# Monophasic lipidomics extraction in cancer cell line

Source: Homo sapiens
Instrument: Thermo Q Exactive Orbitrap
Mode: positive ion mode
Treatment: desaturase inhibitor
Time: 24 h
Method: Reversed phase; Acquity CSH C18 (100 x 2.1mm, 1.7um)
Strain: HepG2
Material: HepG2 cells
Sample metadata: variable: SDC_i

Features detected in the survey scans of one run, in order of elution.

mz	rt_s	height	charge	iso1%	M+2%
1038.744	656	2.4e5	1	62	-
764.798	657	1.7e6	1	55	15
778.814	657	9.0e5	1	57	15
474.827	657	6.6e5	-	-	-
831.695	657	5.1e5	1	59	-
683.704	657	2.2e6	1	47	12
618.581	657	1.3e6	1	43	-
697.719	657	1.0e6	1	52	13
834.676	657	5.4e5	1	65	-
812.697	658	1.5e6	1	51	-
798.683	658	1.1e6	1	51	16
680.704	658	4.7e5	1	45	-
820.665	658	4.4e5	1	53	-
578.585	658	3.5e5	1	36	-
593.600	658	3.4e5	1	34	-
694.720	658	2.6e5	1	43	-
804.705	658	4.7e5	-	-	-
846.707	658	2.7e5	1	55	-
1012.729	659	4.2e6	1	62	21
802.670	659	1.2e6	1	44	11
1132.688	659	1.1e6	1	59	20
878.703	659	2.2e5	1	61	-
1028.704	659	2.0e5	1	57	-
666.641	659	2.0e6	1	46	11
972.736	659	6.0e5	1	58	-
852.685	659	5.8e5	1	60	-
824.640	659	2.2e5	1	46	-
808.665	660	3.4e6	1	50	13
928.624	660	2.8e5	1	54	-
688.622	660	2.0e5	1	51	-
625.633	660	2.0e5	-	-	-
648.630	661	1.5e6	1	45	-
894.696	661	2.8e5	1	57	22
578.822	661	2.0e5	-	-	-
721.720	662	2.5e6	1	53	14
640.625	662	1.8e6	1	47	10
822.674	662	1.6e6	1	56	-
360.884	662	3.8e5	-	-	-
616.604	662	3.7e6	1	44	11
735.735	662	1.5e6	1	56	13
832.242	662	1.1e6	1	81	66
656.596	662	9.5e5	1	41	11
502.826	662	5.8e5	-	-	-
594.786	662	4.3e5	-	-	-
414.925	662	2.3e5	-	-	-
714.745	662	2.3e5	-	-	-
720.761	662	2.1e5	-	-	-
742.744	662	2.1e5	-	-	-
829.718	663	1.2e6	-	-	-
572.804	663	4.8e5	-	-	-
480.844	663	4.6e5	-	-	-
824.701	663	4.1e5	1	53	-
962.752	663	3.7e5	1	62	20
392.943	663	3.5e5	-	-	-
692.763	663	3.2e5	-	-	-
868.680	663	3.1e5	1	66	-
984.734	663	2.4e5	1	61	-
812.726	663	2.2e5	-	-	-
664.625	664	2.4e6	1	47	-
646.614	664	1.2e6	1	47	-
686.606	664	4.2e5	1	41	-
670.781	664	3.3e5	-	-	-
690.604	664	2.7e5	-	-	-
751.730	664	2.6e5	1	50	-
698.780	664	2.6e5	-	-	-
790.740	664	2.4e5	-	-	-
458.862	664	2.1e5	-	-	-
910.699	664	2.0e5	-	-	-
590.588	665	4.1e6	1	44	9
695.704	665	2.4e6	1	51	-
709.719	665	1.3e6	1	51	12
630.581	665	8.9e5	1	44	11
664.589	665	2.9e6	1	46	12
669.544	665	1.5e6	1	49	11
685.517	665	2.8e5	1	45	-
734.667	665	2.3e5	1	56	-
262.907	666	1.3e6	-	-	-
820.665	666	3.9e6	1	54	-
780.672	666	1.5e6	1	55	16
830.713	666	1.1e6	1	53	14
852.690	666	6.5e5	1	47	-
620.599	666	5.0e5	1	42	-
808.623	666	4.8e5	1	50	11
496.807	666	3.7e5	-	-	-
940.624	666	3.6e5	1	58	21
758.607	666	2.9e5	1	46	-
376.849	666	2.0e5	-	-	-
638.609	667	6.7e5	1	46	-
660.630	667	5.7e5	1	52	12
825.682	667	2.8e5	1	42	-
885.788	667	2.6e5	1	54	-
836.639	667	2.4e5	1	54	99
382.866	667	1.8e6	-	-	-
600.803	667	7.3e5	-	-	-
622.785	667	4.0e5	-	-	-
616.769	667	3.0e5	-	-	-
354.867	667	3.0e5	-	-	-
398.841	667	2.7e5	-	-	-
395.894	667	2.1e5	-	-	-
265.144	668	4.2e5	-	-	-
716.620	668	3.1e5	1	53	-
863.698	669	2.3e5	1	60	-
841.717	669	4.9e6	1	56	16
996.733	669	3.7e6	1	61	21
818.664	669	2.4e6	1	51	-
735.735	669	6.1e5	-	-	-
956.740	669	4.1e5	1	58	23
634.614	670	4.3e6	1	47	-
616.604	670	1.3e6	1	44	-
721.719	670	1.2e6	1	50	16
1116.692	670	8.5e5	1	58	22
870.695	671	2.0e6	1	56	19
610.614	671	6.1e5	1	48	-
656.596	671	4.0e5	1	42	-
935.659	672	4.2e6	1	52	15
1055.618	672	1.1e6	1	52	16
1153.596	672	1.0e6	1	47	14
1147.579	672	4.5e5	1	50	15
742.635	672	3.4e5	1	42	-
760.622	672	2.2e5	-	-	-
844.679	673	3.6e6	1	56	15
957.641	673	1.6e6	1	53	14
1175.577	673	8.0e5	1	60	21
1049.601	673	5.2e5	1	54	-
853.654	673	5.1e5	1	45	-
1077.600	673	4.3e5	1	57	-
896.711	673	2.8e5	1	49	-
1004.764	673	2.7e5	1	51	-
946.648	673	2.2e5	-	-	-
859.444	674	6.7e5	1	50	14
632.635	674	6.2e5	1	46	-
628.587	674	6.1e5	1	44	-
710.605	674	4.6e5	1	49	20
1169.561	674	3.6e5	1	60	-
274.274	674	2.5e5	-	-	-
852.646	674	2.3e5	-	-	-
814.670	674	2.1e5	-	-	-
836.694	674	1.9e5	-	-	-
635.501	674	3.8e6	1	44	12
739.486	674	2.8e6	1	39	11
597.546	674	2.1e6	1	35	7
854.706	674	6.4e5	1	56	13
367.321	674	5.8e5	1	26	-
655.599	674	5.6e5	-	-	-
876.647	674	4.0e5	1	64	-
300.145	674	3.9e5	-	-	-
876.689	674	3.8e5	1	45	-
670.635	674	3.3e5	1	39	-
684.650	675	1.4e6	1	48	13
656.620	675	8.5e5	1	50	12
623.561	675	8.5e5	1	42	-
929.423	675	5.8e5	1	38	-
951.405	675	5.0e5	1	41	-
831.445	675	4.6e5	1	41	-
654.603	675	4.0e5	-	-	-
894.695	675	3.0e5	1	62	-
647.459	675	2.2e5	1	55	-
661.517	676	1.4e6	1	43	15
631.566	676	1.2e6	1	46	11
992.761	676	1.0e6	1	68	26
339.290	676	1.0e6	1	23	-
1014.743	676	4.5e5	1	58	21
957.422	676	2.7e5	1	46	-
1049.382	676	2.4e5	1	47	-
1077.382	676	2.0e5	1	42	-
1071.365	676	1.9e5	1	50	-
826.633	676	1.0e6	1	54	-
682.636	676	3.9e5	1	52	-
698.666	676	3.2e5	-	-	-
837.463	676	2.4e5	1	43	-
790.668	676	1.9e5	1	58	-
955.439	676	1.9e5	1	44	-
671.559	677	2.3e6	1	44	12
765.502	677	1.3e6	1	44	10
696.627	677	2.7e5	1	59	30
810.682	677	2.8e6	1	54	-
970.634	677	9.3e5	1	56	16
885.461	677	4.1e5	1	42	-
866.648	677	3.4e5	1	53	-
669.622	677	2.7e5	-	-	-
687.534	677	2.5e5	1	44	-
848.613	677	2.4e5	1	51	-
813.686	677	2.2e5	-	-	-
1062.594	677	2.1e5	1	49	-
977.421	677	2.0e5	1	47	-
1090.593	678	3.3e5	1	56	16
658.611	678	2.9e5	1	50	-
791.518	678	2.3e5	-	-	-
710.667	678	6.9e5	1	51	14
766.708	678	3.8e5	1	58	-
636.630	679	4.3e6	1	47	11
724.683	679	2.3e5	1	53	-
592.604	680	2.0e5	1	50	-
610.615	681	4.4e6	1	44	10
697.719	681	4.0e5	1	52	-
632.597	681	2.6e5	1	42	-
578.821	681	2.0e5	-	-	-
580.604	681	1.7e6	1	42	8
772.275	681	5.2e5	1	69	57
430.863	681	3.0e5	-	-	-
